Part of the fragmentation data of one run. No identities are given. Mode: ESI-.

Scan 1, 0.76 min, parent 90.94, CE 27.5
(58.94 5);
(70.96 6);
(88.98 3);
(90.91 100)

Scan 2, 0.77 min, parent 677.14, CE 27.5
(220.99 6);
(250.70 1);
(262.76 2);
(280.84 10);
(323.12 2);
(335.11 1);
(340.37 4);
(341.07 57);
(383.24 7);
(425.00 32);
(442.89 17);
(466.88 1);
(484.95 6);
(502.98 100);
(515.10 1);
(617.23 3);
(659.10 2)

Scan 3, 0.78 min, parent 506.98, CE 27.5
(253.05 100)

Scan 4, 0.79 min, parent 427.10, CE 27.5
(131.12 4);
(173.20 100)

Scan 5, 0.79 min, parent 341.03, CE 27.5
(101.16 7);
(113.09 5);
(118.73 7);
(125.01 11);
(143.14 20);
(149.04 3);
(159.99 9);
(161.04 52);
(167.02 2);
(178.46 19);
(179.06 100);
(221.11 30);
(245.32 3);
(250.60 7);
(253.27 7);
(254.18 3);
(261.29 2);
(268.93 3);
(279.12 7);
(280.58 32);
(281.21 3);
(305.06 6);
(309.26 3);
(310.36 5);
(311.09 6);
(322.25 16);
(323.15 35);
(324.02 5)

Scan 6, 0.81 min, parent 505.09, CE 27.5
(161.03 8);
(162.11 7);
(178.95 35);
(180.05 17);
(180.86 2);
(221.12 11);
(222.15 6);
(250.74 3);
(251.93 1);
(264.09 2);
(280.43 3);
(281.32 5);
(282.04 4);
(310.94 1);
(323.07 17);
(324.16 38);
(325.10 5);
(339.70 1);
(341.18 70);
(341.99 100);
(343.05 8);
(382.99 2);
(384.12 4);
(413.85 2);
(424.78 4);
(425.79 32);
(443.86 6);
(485.89 10)

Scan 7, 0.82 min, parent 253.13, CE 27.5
(82.94 3);
(85.07 2);
(86.96 8);
(88.94 34);
(90.97 14);
(97.08 2);
(98.85 2);
(101.00 70);
(106.27 2);
(112.87 28);
(115.12 1);
(118.99 47);
(125.08 4);
(130.90 12);
(142.93 46);
(149.01 9);
(150.40 4);
(151.02 16);
(160.91 94);
(164.10 3);
(178.88 100);
(207.95 4);
(209.08 4);
(222.12 1);
(233.94 1);
(235.12 3)

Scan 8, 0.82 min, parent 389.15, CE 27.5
(122.00 3);
(164.95 51);
(165.94 1);
(285.05 36);
(328.01 16);
(328.98 1);
(345.16 1);
(346.09 1);
(372.08 100)

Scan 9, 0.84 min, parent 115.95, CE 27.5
(115.45 2);
(116.15 100)

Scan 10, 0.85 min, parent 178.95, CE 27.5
(76.94 1);
(135.25 3);
(135.92 34);
(137.01 1);
(142.95 1);
(149.92 1);
(150.98 1);
(161.00 3);
(178.99 100)

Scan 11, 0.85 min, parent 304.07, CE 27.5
(148.98 4);
(178.04 2);
(180.11 3);
(222.02 5);
(224.05 100);
(225.13 7);
(260.04 3)

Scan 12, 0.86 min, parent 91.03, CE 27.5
(58.88 7);
(71.02 9);
(88.94 4);
(90.94 100)

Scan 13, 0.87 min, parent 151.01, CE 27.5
(108.00 6);
(150.92 100)

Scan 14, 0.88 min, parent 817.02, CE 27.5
(280.79 1);
(323.16 10);
(340.99 17);
(383.28 2);
(425.08 4);
(442.85 2);
(502.99 44);
(545.26 10);
(587.00 15);
(587.63 1);
(604.27 3);
(604.91 20);
(664.52 13);
(665.16 100)

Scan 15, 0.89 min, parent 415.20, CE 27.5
(118.94 1);
(125.00 1);
(130.92 3);
(142.96 17);
(149.06 4);
(160.89 20);
(178.93 100);
(184.96 2);
(221.11 16);
(235.06 14);
(250.79 1);
(253.10 30);
(262.05 20);
(263.06 7);
(280.37 2);
(281.11 3);
(305.23 1);
(310.97 2);
(323.06 3);
(340.99 7);
(354.97 3);
(397.32 1)

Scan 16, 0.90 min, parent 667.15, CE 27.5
(221.03 6);
(222.05 2);
(281.88 2);
(323.08 11);
(324.21 11);
(340.93 44);
(341.97 46);
(343.02 4);
(383.17 8);
(384.20 12);
(424.93 11);
(425.91 16);
(442.59 5);
(443.73 11);
(485.11 5);
(486.01 5);
(502.97 41);
(503.96 100);
(505.08 9);
(546.17 17);
(588.03 41);
(589.06 4);
(604.91 7);
(605.92 37);
(607.00 3);
(647.40 3);
(648.02 21);
(649.04 3)

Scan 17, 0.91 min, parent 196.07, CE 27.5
(71.98 3);
(108.96 2);
(128.91 4);
(134.00 5);
(135.10 33);
(136.02 1);
(150.95 2);
(152.00 52);
(153.11 2);
(153.98 2);
(177.01 2);
(178.92 100);
(180.07 4)

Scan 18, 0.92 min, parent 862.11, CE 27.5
(323.16 4);
(340.97 11);
(383.15 2);
(424.80 5);
(442.76 2);
(502.98 32);
(545.23 9);
(587.13 13);
(604.88 14);
(647.10 5);
(665.00 100)

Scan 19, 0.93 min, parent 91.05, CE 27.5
(59.05 5);
(70.99 9);
(89.00 5);
(90.98 100)

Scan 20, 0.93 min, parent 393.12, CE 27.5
(179.04 2);
(195.99 100)

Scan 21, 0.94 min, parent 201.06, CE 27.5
(74.05 1);
(114.04 2);
(156.07 100);
(183.14 1)

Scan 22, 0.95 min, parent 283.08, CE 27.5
(151.10 100);
(152.05 1)

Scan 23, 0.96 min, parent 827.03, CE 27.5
(281.10 1);
(305.11 1);
(323.15 100);
(340.47 4);
(341.10 11);
(383.18 2);
(424.92 5);
(442.89 7);
(502.97 48);
(545.25 30);
(587.02 53);
(604.88 25);
(664.96 97);
(707.27 31);
(724.70 1);
(749.10 57);
(766.43 2);
(767.03 18);
(808.95 11)

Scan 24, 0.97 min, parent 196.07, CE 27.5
(71.91 3);
(108.95 2);
(122.98 1);
(124.01 1);
(129.00 7);
(133.96 9);
(135.05 36);
(135.90 1);
(152.04 54);
(153.08 2);
(153.88 2);
(177.15 4);
(178.95 100);
(180.03 6);
(195.68 1)

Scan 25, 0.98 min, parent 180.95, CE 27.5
(121.96 5);
(137.11 5);
(137.99 69);
(139.00 3);
(180.93 100)

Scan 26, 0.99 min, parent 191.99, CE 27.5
(148.05 100)

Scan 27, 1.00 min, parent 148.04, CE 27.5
(92.09 1);
(104.08 1);
(106.08 1);
(118.94 5);
(119.95 5);
(130.01 1);
(146.08 1);
(147.96 100)

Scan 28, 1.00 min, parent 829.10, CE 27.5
(323.02 14);
(324.15 5);
(340.84 14);
(341.93 5);
(383.27 2);
(424.88 5);
(425.94 1);
(442.88 3);
(443.91 2);
(486.08 2);
(503.00 52);
(504.03 22);
(545.17 14);
(546.20 6);
(586.94 17);
(588.10 11);
(604.86 20);
(606.05 8);
(665.02 100);
(666.14 60);
(707.23 7);
(708.23 8);
(749.09 13);
(750.04 17);
(767.02 15);
(768.07 10);
(810.10 2)

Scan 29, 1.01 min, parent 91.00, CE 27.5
(59.05 8);
(70.92 11);
(88.94 5);
(90.92 100)

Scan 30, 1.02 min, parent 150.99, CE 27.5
(50.13 26);
(99.97 27);
(108.04 1);
(108.94 1);
(133.11 1);
(135.93 2);
(150.94 100)

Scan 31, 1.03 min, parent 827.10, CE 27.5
(323.17 2);
(341.05 12);
(383.23 7);
(442.09 1);
(442.91 9);
(485.21 6);
(502.54 5);
(503.16 51);
(545.20 3);
(586.94 14);
(604.78 5);
(665.14 100);
(707.37 12);
(748.49 4);
(749.21 30);
(766.39 3);
(767.05 18)

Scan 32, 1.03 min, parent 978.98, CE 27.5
(323.22 12);
(341.17 1);
(503.01 3);
(586.89 2);
(604.95 3);
(664.79 14);
(665.49 2);
(667.78 2);
(707.30 1);
(749.18 8);
(766.99 5);
(826.53 4);
(827.20 100);
(827.99 2);
(829.35 2)

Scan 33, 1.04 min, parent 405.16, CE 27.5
(150.92 100);
(272.01 1);
(272.84 6);
(282.25 2);
(283.00 9)

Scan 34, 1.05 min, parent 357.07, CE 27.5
(277.12 100);
(278.17 14)

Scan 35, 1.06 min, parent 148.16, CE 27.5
(91.97 1);
(93.05 1);
(100.00 18);
(103.82 3);
(104.89 2);
(118.08 1);
(119.07 4);
(119.97 9);
(120.99 3);
(128.97 4);
(130.06 2);
(147.92 100)

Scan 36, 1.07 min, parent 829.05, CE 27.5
(323.05 23);
(324.17 4);
(340.92 8);
(383.28 2);
(425.08 1);
(442.86 5);
(443.94 1);
(485.23 4);
(502.96 46);
(504.00 8);
(545.18 11);
(546.23 3);
(586.97 25);
(588.05 6);
(604.35 2);
(605.01 14);
(606.05 2);
(665.08 100);
(666.01 23);
(707.29 8);
(708.28 4);
(749.14 23);
(750.20 5);
(766.90 16);
(767.98 3);
(808.95 5)

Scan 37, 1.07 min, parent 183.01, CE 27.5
(164.96 100)

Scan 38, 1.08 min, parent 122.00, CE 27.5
(76.95 1);
(77.97 9);
(121.91 100)

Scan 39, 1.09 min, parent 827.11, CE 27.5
(323.19 2);
(341.00 24);
(383.13 4);
(424.88 6);
(442.88 5);
(485.17 3);
(503.03 59);
(545.22 18);
(586.99 20);
(604.27 3);
(604.99 21);
(665.04 100);
(707.21 20);
(749.06 31);
(766.43 2);
(767.03 19);
(808.96 1)

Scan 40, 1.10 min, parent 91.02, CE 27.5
(58.96 8);
(71.04 10);
(89.01 5);
(90.96 100)

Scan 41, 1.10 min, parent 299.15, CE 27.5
(166.89 100);
(167.95 4);
(188.00 2)

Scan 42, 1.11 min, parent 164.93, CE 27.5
(60.85 2);
(109.00 2);
(120.99 7);
(137.04 77);
(137.91 6);
(149.04 8);
(164.90 100)

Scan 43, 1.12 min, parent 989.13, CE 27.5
(323.19 22);
(443.18 1);
(485.29 1);
(503.00 10);
(545.22 4);
(586.97 11);
(604.78 8);
(664.97 53);
(707.19 13);
(749.05 14);
(766.85 8);
(827.07 100);
(827.70 2);
(869.32 7);
(911.19 7);
(929.06 5)

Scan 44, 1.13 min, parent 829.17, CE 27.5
(324.01 1);
(340.89 11);
(341.98 5);
(383.18 5);
(442.84 11);
(443.81 4);
(485.10 4);
(486.14 4);
(503.04 47);
(504.04 36);
(545.19 4);
(546.17 3);
(586.91 12);
(587.92 11);
(604.92 4);
(605.72 5);
(665.01 88);
(666.04 100);
(707.15 4);
(708.29 5);
(748.97 17);
(750.02 38);
(750.68 1);
(766.42 3);
(767.07 12);
(768.12 22);
(808.98 2);
(810.09 3)

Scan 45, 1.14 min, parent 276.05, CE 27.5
(101.01 37);
(113.91 30);
(143.07 5);
(144.91 3);
(156.02 7);
(160.93 83);
(185.93 100);
(187.09 1);
(204.26 1);
(215.91 9);
(248.93 2);
(257.06 1);
(258.12 6)

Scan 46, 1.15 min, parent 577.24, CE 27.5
(179.01 14);
(180.03 2);
(221.07 20);
(221.97 4);
(250.75 3);
(253.29 3);
(281.11 3);
(299.25 3);
(300.15 17);
(323.06 5);
(340.94 21);
(341.98 2);
(383.06 100);
(384.26 7);
(396.60 2);
(397.26 27);
(398.19 5);
(407.32 2);
(414.27 5);
(415.27 16);
(424.95 3);
(443.17 2);
(449.14 2);
(486.13 4);
(487.03 5);
(520.00 2);
(558.32 3);
(559.34 2)

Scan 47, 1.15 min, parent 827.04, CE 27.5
(280.28 1);
(281.08 1);
(323.19 1);
(340.93 17);
(383.25 13);
(442.93 8);
(485.19 35);
(503.02 64);
(545.13 25);
(546.39 1);
(574.97 2);
(586.94 20);
(604.17 1);
(604.87 17);
(647.26 6);
(665.10 84);
(707.27 9);
(749.13 100);
(767.07 20);
(791.16 3);
(809.03 50)

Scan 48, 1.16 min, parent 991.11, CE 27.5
(323.17 2);
(324.17 1);
(383.19 7);
(384.26 5);
(467.99 1);
(485.23 59);
(486.18 49);
(503.97 1);
(587.10 1);
(588.23 1);
(605.14 11);
(606.05 17);
(665.01 32);
(665.98 46);
(707.37 5);
(708.23 7);
(749.19 12);
(750.06 23);
(766.99 4);
(768.01 8);
(827.29 44);
(828.10 100);
(869.57 4);
(870.33 12);
(911.48 9);
(912.11 33);
(929.84 15);
(972.19 1)

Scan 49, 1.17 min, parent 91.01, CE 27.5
(59.03 6);
(70.96 9);
(88.84 6);
(90.95 100)

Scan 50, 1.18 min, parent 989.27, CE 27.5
(340.97 3);
(383.16 6);
(443.07 2);
(485.26 45);
(503.06 16);
(545.34 7);
(574.96 3);
(586.93 3);
(605.03 24);
(647.25 3);
(665.00 94);
(707.28 8);
(749.02 28);
(766.93 13);
(827.05 100);
(869.25 8);
(911.05 31);
(929.04 11);
(971.11 2)

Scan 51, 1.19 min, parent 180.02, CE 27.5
(71.98 1);
(92.93 10);
(119.05 10);
(136.01 12);
(162.95 100);
(163.98 2);
(179.98 16)

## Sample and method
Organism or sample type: Rattus norvegicus
Acquired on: Thermo Q Exactive Orbitrap
Preparation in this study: Brain hemisphere flash frozen in liquid nitrogen; reversed phase ACE Excel 2 C18-PFP column (100 x 2.1 mm, 2 um); Thermo Q Exactive Orbitrap, positive and negative modes.
Material: brain tissue
Method: negative mode, reversed phase C18-PFP
This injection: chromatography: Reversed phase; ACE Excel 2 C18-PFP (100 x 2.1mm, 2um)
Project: Cocaine administration and withdrawal
